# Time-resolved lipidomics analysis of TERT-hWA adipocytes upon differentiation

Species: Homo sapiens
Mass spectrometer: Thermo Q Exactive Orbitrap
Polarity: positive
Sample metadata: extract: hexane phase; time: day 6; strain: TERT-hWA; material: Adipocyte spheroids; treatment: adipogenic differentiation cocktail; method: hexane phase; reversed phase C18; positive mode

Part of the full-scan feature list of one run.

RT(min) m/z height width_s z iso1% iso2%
3.41 259.2057 4.2e4 91 - - -
3.41 536.8034 3.3e4 120 - - -
3.41 453.3414 2.8e4 110 - - -
3.41 268.1547 2.5e4 35 - - -
3.41 446.8266 2.2e4 118 - - -
3.41 280.8905 2.0e4 43 - - -
3.45 297.2407 2.6e5 19 1 17 -
3.45 311.2561 1.8e5 56 1 15 -
3.45 390.2856 1.4e5 11 - - -
3.45 356.3163 5.6e4 32 - - -
3.45 342.3371 2.9e4 56 - - -
3.45 384.2079 2.7e4 91 - - -
3.45 272.1496 2.7e4 115 - - -
3.45 340.2122 2.4e4 35 - - -
3.50 418.3170 1.8e5 14 1 21 -
3.50 448.3642 1.6e5 11 - - -
3.50 412.3062 9.0e4 13 - - -
3.50 390.3008 7.3e4 8 - - -
3.50 500.3955 6.8e4 14 - - -
3.50 452.3582 4.5e4 24 - - -
3.50 371.1016 4.0e4 35 - - -
3.50 466.4109 3.9e4 64 - - -
3.50 291.1954 3.3e4 13 - - -
3.50 301.9006 2.5e4 97 - - -
3.50 254.2482 2.1e4 32 - - -
3.50 326.2541 2.1e4 51 - - -
3.50 634.8021 2.1e4 13 - - -
3.50 460.7837 2.1e4 32 - - -
3.50 305.2463 1.8e4 24 - - -
3.54 429.2626 1.4e5 22 1 22 -
3.54 378.3219 9.9e4 14 - - -
3.54 330.0088 3.4e4 139 - - -
3.54 285.0639 3.3e4 142 - - -
3.54 261.1101 2.8e4 142 - - -
3.54 427.8469 2.5e4 72 - - -
3.54 292.2123 2.1e4 59 - - -
3.54 626.8450 2.0e4 24 - - -
3.54 332.3315 2.0e4 27 - - -
3.59 492.3330 1.2e5 13 - - -
3.59 450.3218 9.1e4 147 1 28 -
3.59 446.3485 9.0e4 16 - - -
3.59 430.3899 4.2e4 72 - - -
3.59 427.2459 3.1e4 78 - - -
3.59 269.1750 2.8e4 51 - - -
3.59 672.7783 2.4e4 21 - - -
3.59 378.3356 2.2e4 37 - - -
3.59 401.4107 2.2e4 16 - - -
3.63 452.3376 9.6e4 185 - - -
3.63 402.3584 4.2e4 61 - - -
3.68 378.3582 1.8e5 163 - - -
3.68 333.3002 1.6e5 56 - - -
3.68 456.2304 9.8e4 126 1 31 -
3.68 539.3201 4.7e4 11 - - -
3.68 287.2367 4.0e4 13 - - -
3.68 396.3116 4.0e4 11 - - -
3.68 428.1993 3.9e4 99 - - -
3.68 355.2812 3.5e4 27 - - -
3.68 428.8385 3.3e4 118 - - -
3.68 373.0698 3.0e4 155 - - -
3.68 388.3426 2.9e4 72 - - -
3.68 346.2956 2.7e4 67 - - -
3.68 325.2716 2.6e4 53 - - -
3.68 556.1746 2.6e4 37 - - -
3.68 391.1075 2.5e4 24 - - -
3.68 295.1520 2.2e4 29 - - -
3.68 323.1904 2.2e4 115 - - -
3.68 515.8923 2.0e4 21 - - -
3.72 375.1959 1.5e5 11 - - -
3.72 380.2798 8.9e4 24 - - -
3.72 456.3690 8.1e4 13 - - -
3.72 368.2800 6.4e4 13 - - -
3.72 411.1725 5.8e4 48 - - -
3.72 360.8506 4.1e4 118 - - -
3.72 552.7889 3.9e4 107 - - -
3.72 554.7858 2.8e4 61 - - -
3.72 606.7879 2.7e4 94 - - -
3.72 311.1469 2.5e4 56 - - -
3.77 682.3641 9.6e4 121 - - -
3.77 422.3847 9.0e4 141 1 27 -
3.77 362.3269 3.5e4 21 - - -
3.77 557.4146 3.1e4 40 - - -
3.77 388.2544 2.6e4 35 - - -
3.77 347.3159 2.5e4 40 - - -
3.81 505.8629 3.1e4 61 - - -
3.81 297.2792 3.1e4 48 - - -
3.81 390.2494 2.9e4 112 - - -
3.81 394.2961 2.5e4 37 - - -
3.81 378.8388 2.5e4 24 - - -
3.81 303.2722 2.5e4 13 - - -
3.81 409.3146 2.5e4 32 - - -
3.81 260.1497 2.3e4 27 - - -
3.81 770.8516 2.1e4 21 - - -
3.85 716.5526 5.6e4 11 - - -
3.85 362.3633 3.9e4 45 - - -
3.85 369.8882 3.4e4 99 - - -
3.85 492.8850 3.2e4 123 - - -
3.85 491.3746 2.8e4 40 - - -
3.94 672.5263 1.3e5 16 - - -
3.94 412.3426 1.1e5 16 - - -
3.94 440.8698 9.2e4 171 - - -
